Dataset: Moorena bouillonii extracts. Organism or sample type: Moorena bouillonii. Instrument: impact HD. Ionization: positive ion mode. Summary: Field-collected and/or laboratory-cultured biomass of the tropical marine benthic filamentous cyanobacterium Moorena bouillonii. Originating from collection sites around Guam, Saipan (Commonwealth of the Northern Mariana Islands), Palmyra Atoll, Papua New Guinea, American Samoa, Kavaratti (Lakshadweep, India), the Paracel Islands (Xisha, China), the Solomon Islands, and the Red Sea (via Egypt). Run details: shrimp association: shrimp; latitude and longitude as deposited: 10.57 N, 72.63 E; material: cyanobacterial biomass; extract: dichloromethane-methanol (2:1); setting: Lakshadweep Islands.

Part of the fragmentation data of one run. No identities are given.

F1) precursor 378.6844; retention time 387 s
103.025 8
105.041 100
106.046 9
107.053 3
109.073 3
132.055 9
166.100 13
184.112 10
245.101 5
266.106 3
376.342 3

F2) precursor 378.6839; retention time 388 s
79.023 3
103.025 5
105.041 100
106.045 5
166.103 4
180.116 3
184.114 7
243.103 3
251.101 7
274.122 3
376.353 7

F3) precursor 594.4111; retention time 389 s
73.013 3
105.041 6
109.072 8
147.091 4
210.131 35
212.111 4
224.149 100
225.152 16
240.144 4
281.035 4
283.060 3
284.995 15
285.993 3
299.049 21
300.049 5
355.060 16
356.061 7
357.056 5
503.241 31
504.243 12
505.246 5
549.290 16
550.282 5
565.279 5
591.334 18
591.478 4
592.328 9
592.512 17

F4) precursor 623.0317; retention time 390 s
269.923 4
287.936 4
289.930 6
290.915 4
291.927 4
329.947 4
331.944 11
351.951 9
353.946 4
373.957 4
393.964 21
413.971 12
415.967 13
455.983 18
457.979 6
475.990 22
477.986 37
478.984 4
540.004 89
541.006 10
558.015 31
559.018 4
623.032 100

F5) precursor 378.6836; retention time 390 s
103.025 7
105.041 100
106.045 10
132.056 5
166.102 3
184.112 3
251.109 4
376.348 6

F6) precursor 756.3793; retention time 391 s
105.042 8
376.194 11
432.259 5
521.294 5
522.297 11
523.303 13
565.279 100
566.284 37
567.293 13
591.297 4
592.301 4
603.261 11
604.261 4
635.288 26
636.289 15
637.299 8
652.363 19
653.370 10
680.359 4
712.387 38
713.392 20
714.398 5
724.352 5
738.369 7
739.362 6
753.513 9
753.622 4
756.381 22

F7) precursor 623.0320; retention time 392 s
269.922 4
287.935 4
289.932 6
291.927 4
331.943 11
351.950 8
353.947 4
373.957 4
393.964 22
395.959 4
413.971 13
415.967 14
455.983 19
457.979 6
475.989 21
477.985 37
540.004 94
541.006 10
558.016 31
623.032 100

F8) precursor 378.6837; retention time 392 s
103.025 7
105.041 100
106.044 9
132.056 4
251.103 4
376.349 5

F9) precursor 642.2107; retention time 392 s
105.041 6
135.091 7
149.021 7
161.110 6
223.048 25
225.026 12
226.025 10
237.064 95
238.066 18
239.063 10
266.988 8
281.040 10
283.251 9
284.997 38
285.996 9
299.049 47
300.050 8
355.061 100
356.061 36
357.060 25
359.020 30
360.019 9
371.091 14
372.094 8
373.082 7
390.254 15
429.080 11
640.450 23

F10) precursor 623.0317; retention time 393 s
289.931 7
291.925 4
329.949 4
331.943 11
333.938 4
351.950 7
353.947 4
373.956 4
393.963 20
395.959 4
413.971 14
415.966 13
455.982 18
457.979 7
475.989 21
477.985 34
540.004 94
541.008 11
558.015 31
623.031 100

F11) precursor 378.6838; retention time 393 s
79.023 3
103.025 3
105.041 100
106.045 8
132.055 5
166.100 4
184.114 5
251.105 3
376.350 10

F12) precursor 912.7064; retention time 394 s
224.150 1
262.127 7
263.130 1
366.180 1
376.202 3
479.265 1
503.307 3
504.310 1
517.381 1
558.445 1
616.394 5
617.398 2
618.401 1
632.384 1
672.525 2
673.525 1
757.573 1
758.573 1
799.625 2
800.620 1
912.705 100

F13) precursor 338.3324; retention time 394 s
83.054 6
95.055 3
97.072 3
107.057 3
109.073 3
111.055 5
149.108 3
167.972 100
168.974 8
169.969 11
256.250 19
336.172 6
338.332 6

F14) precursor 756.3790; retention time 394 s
105.042 17
376.194 17
495.290 57
496.295 29
497.299 11
522.300 9
523.303 18
565.278 100
566.283 57
567.289 21
603.259 15
635.285 36
636.289 14
637.296 9
652.364 31
653.372 24
680.364 11
681.366 26
682.372 11
712.385 42
713.386 21
714.383 9
738.365 9
752.802 7
753.515 99
754.398 11
754.516 56
756.378 27

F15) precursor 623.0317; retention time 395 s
269.924 4
289.931 6
290.916 4
329.948 4
331.944 12
333.940 4
351.951 7
353.947 5
373.957 5
393.964 21
395.959 4
413.969 13
415.967 13
455.983 20
457.979 6
475.989 21
477.985 35
478.984 4
540.004 92
541.006 10
558.014 30
623.031 100

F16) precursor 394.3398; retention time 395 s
134.071 12
135.075 1
322.242 4
323.249 4
324.253 1
394.339 100

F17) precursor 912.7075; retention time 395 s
224.147 1
239.074 1
246.130 1
262.126 5
263.130 1
366.181 1
376.200 4
377.201 1
474.290 1
479.271 1
503.304 2
504.311 1
517.389 1
558.447 1
616.391 5
617.396 2
672.516 2
673.521 1
757.579 1
799.620 2
800.632 1
912.706 100

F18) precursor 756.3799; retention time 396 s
105.041 7
311.247 13
376.194 6
495.289 68
496.291 23
497.301 13
498.309 5
522.292 5
523.303 4
565.281 39
566.284 26
567.292 5
603.259 5
635.285 11
636.292 10
637.292 3
652.362 9
653.362 6
680.363 4
681.366 19
682.372 12
712.390 11
713.388 6
752.796 3
753.515 100
754.396 9
754.520 62
756.382 5

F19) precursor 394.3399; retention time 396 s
134.071 16
135.075 2
322.242 5
323.249 4
324.254 1
394.340 100

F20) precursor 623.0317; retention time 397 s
289.932 6
290.916 4
331.944 11
351.951 7
373.955 4
393.963 19
413.971 13
415.965 13
455.983 18
457.979 6
475.990 19
477.986 33
478.982 5
540.004 87
541.006 10
558.014 29
559.018 4
623.031 100

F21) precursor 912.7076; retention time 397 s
224.148 1
262.127 5
263.133 1
264.139 1
366.180 1
376.202 4
377.201 1
474.286 1
479.269 2
503.308 4
504.313 1
558.451 1
559.453 1
616.393 5
617.398 3
672.516 1
673.523 1
799.622 2
800.628 1
909.545 1
912.706 100

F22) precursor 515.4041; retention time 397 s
193.101 100
194.104 14
237.094 15

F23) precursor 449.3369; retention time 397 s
83.054 16
105.043 15
133.003 13
147.020 15
159.057 12
161.038 13
171.060 31
187.055 100
188.059 15
197.076 19
199.055 13
209.076 14
211.059 18
211.096 17
213.075 11
221.076 27
222.082 10
224.065 12
225.073 55
225.111 19
226.077 15
227.094 12
235.095 10
238.084 16
239.091 28
249.109 13
253.109 40
449.342 17

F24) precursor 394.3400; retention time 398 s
134.071 15
135.075 2
322.242 5
323.249 4
324.253 1
394.340 100

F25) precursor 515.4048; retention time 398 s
193.101 100
194.104 11
237.094 16
515.403 3

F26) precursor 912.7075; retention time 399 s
224.150 1
225.150 1
239.071 1
262.128 5
263.130 1
366.183 2
376.201 4
377.206 1
377.240 1
479.273 1
503.305 3
504.316 1
558.445 1
559.469 1
616.394 6
617.403 2
637.266 1
672.521 2
673.528 1
757.576 1
758.582 1
799.624 2
800.621 1
909.531 1
912.706 100

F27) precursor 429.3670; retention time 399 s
135.056 5
137.070 6
139.049 4
149.072 17
159.094 3
163.090 17
164.093 3
165.069 100
166.073 11
175.090 5
177.070 18
177.108 4
178.073 3
187.091 3
191.087 14
192.090 3
201.108 5
205.104 15
219.121 10
233.137 5
247.153 3
429.367 17

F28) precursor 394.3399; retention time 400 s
134.071 16
135.075 2
322.242 5
323.249 4
324.253 1
394.340 100

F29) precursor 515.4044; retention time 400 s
193.100 100
194.104 11
237.093 15
515.406 3

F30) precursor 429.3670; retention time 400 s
135.056 4
137.071 4
139.050 3
149.073 11
163.090 17
165.069 100
166.072 12
173.110 3
175.091 7
177.070 17
187.091 4
191.087 15
205.104 14
219.121 8
233.139 3
247.155 3
429.367 12

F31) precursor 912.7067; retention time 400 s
224.147 1
239.074 1
262.127 4
263.132 1
366.183 2
376.203 3
377.229 1
378.206 1
469.358 1
479.270 1
503.309 3
504.314 1
558.452 1
616.394 5
617.399 2
618.400 1
644.483 1
672.519 1
673.520 1
757.566 1
799.617 2
800.632 1
912.706 100

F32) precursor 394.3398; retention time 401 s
134.071 16
135.075 2
322.242 4
323.250 4
324.254 1
394.340 100

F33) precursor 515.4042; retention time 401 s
193.101 100
194.104 11
237.094 14

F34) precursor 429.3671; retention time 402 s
135.056 3
137.072 5
149.073 13
159.095 3
163.089 16
165.069 100
166.073 9
175.091 6
177.070 16
187.091 4
191.087 16
201.108 3
205.104 15
219.121 9
233.138 5
429.367 12

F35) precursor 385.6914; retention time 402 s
103.024 5
105.041 100
106.045 4
109.037 4
132.055 4
383.322 5

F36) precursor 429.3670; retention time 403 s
135.055 4
137.072 6
139.051 3
149.073 12
159.094 3
163.090 18
165.069 100
166.072 13
175.090 6
177.071 18
177.107 3
191.087 18
201.109 4
205.104 16
219.121 9
233.137 4
429.366 12

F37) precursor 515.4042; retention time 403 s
193.100 100
194.104 12
237.094 15

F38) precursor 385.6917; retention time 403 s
91.024 4
97.035 8
103.026 10
105.041 100
106.045 13
109.036 4
111.088 4
132.055 4
135.090 4
149.110 3
159.093 3
187.126 4
197.057 3
251.102 5
383.193 4
383.269 6
383.323 20

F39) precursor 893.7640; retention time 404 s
163.090 5
165.069 21
224.148 8
429.367 100
430.370 32
431.373 5

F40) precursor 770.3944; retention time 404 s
105.042 29
167.033 8
223.047 13
284.997 14
299.048 25
311.249 9
355.063 24
359.017 13
376.190 17
522.294 13
549.280 11
565.279 96
566.286 37
567.291 9
649.304 34
650.301 15
652.359 31
653.368 15
696.357 49
697.356 33
698.357 10
710.381 13
711.381 9
726.407 34
727.403 23
767.136 27
768.137 18
770.395 100

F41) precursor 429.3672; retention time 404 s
135.055 4
137.071 6
149.073 13
163.089 18
165.069 100
166.072 11
175.091 6
177.070 18
177.106 3
187.092 3
191.087 16
201.109 4
205.104 16
219.121 8
233.137 4
429.367 10

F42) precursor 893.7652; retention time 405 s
163.090 5
165.069 21
224.148 11
429.367 100
430.371 32
431.373 4
723.504 3

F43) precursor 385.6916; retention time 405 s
97.034 5
103.025 5
105.041 100
106.046 6
111.088 4
121.073 4
132.056 4
149.111 3
243.102 6
247.232 6
251.112 4
383.271 8
383.321 22

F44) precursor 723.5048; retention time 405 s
95.056 1
105.044 1
109.072 1
237.204 1
264.150 1
290.126 1
311.247 11
312.252 1
467.259 1
469.271 6
470.276 3
473.305 1
484.377 1
495.290 16
496.296 3
497.300 4
502.385 1
547.471 3
548.477 1
557.349 1
565.276 1
647.385 3
648.388 2
720.614 2
721.393 1
721.540 1
721.615 1
723.503 100

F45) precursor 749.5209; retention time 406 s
127.014 1
237.205 2
311.248 3
312.251 1
473.312 1
495.291 23
496.294 7
497.295 1
524.371 1
747.511 1
749.519 100

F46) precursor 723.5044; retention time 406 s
121.075 1
137.110 1
237.207 2
243.071 1
264.146 1
285.227 1
311.247 15
312.250 2
469.272 7
470.276 2
471.283 1
473.313 1
484.377 1
495.291 13
496.293 4
497.307 2
547.468 3
548.479 1
647.389 1
648.392 1
685.434 1
720.514 1
720.587 1
721.414 1
721.488 1
721.593 1
721.643 1
723.504 100

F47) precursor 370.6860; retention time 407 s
103.025 3
105.042 69
106.044 5
122.071 4
222.099 3
229.105 4
231.103 8
236.096 34
237.104 36
238.109 8
243.105 100
244.110 10
245.104 24
252.113 3
257.104 8
266.109 30
273.117 12
280.124 4
368.385 3
368.417 13

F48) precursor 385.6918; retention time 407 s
103.025 8
105.041 83
109.036 9
109.073 7
121.073 8
132.054 8
135.091 8
137.020 9
147.093 6
161.071 7
161.113 5
173.109 7
175.093 12
175.127 5
177.143 6
191.159 5
195.081 5
236.090 6
247.229 29
251.102 5
383.191 8
383.269 12
383.322 100

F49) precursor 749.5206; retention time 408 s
237.205 1
311.247 4
312.250 1
473.307 1
495.289 26
496.293 8
497.296 1
749.520 100

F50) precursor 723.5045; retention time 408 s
95.055 1
123.091 1
135.092 1
211.188 1
237.204 2
264.147 1
311.247 19
312.250 3
313.173 1
467.259 1
469.274 8
470.277 2
473.308 1
495.288 14
496.293 4
497.302 3
498.309 1
502.387 1
547.470 5
548.468 1
553.380 1
647.393 1
648.391 1
720.598 1
720.635 1
721.397 1
721.602 1
723.504 100

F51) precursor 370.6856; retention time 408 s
103.026 5
105.041 62
106.044 8
122.070 4
221.073 4
222.092 4
229.091 4
229.109 6
230.112 4
231.106 10
236.096 35
237.104 44
238.111 15
243.105 100
244.113 10
245.104 36
251.102 4
252.111 10
257.103 15
266.108 29
266.986 4
273.117 12
284.998 6
368.379 32
368.414 14
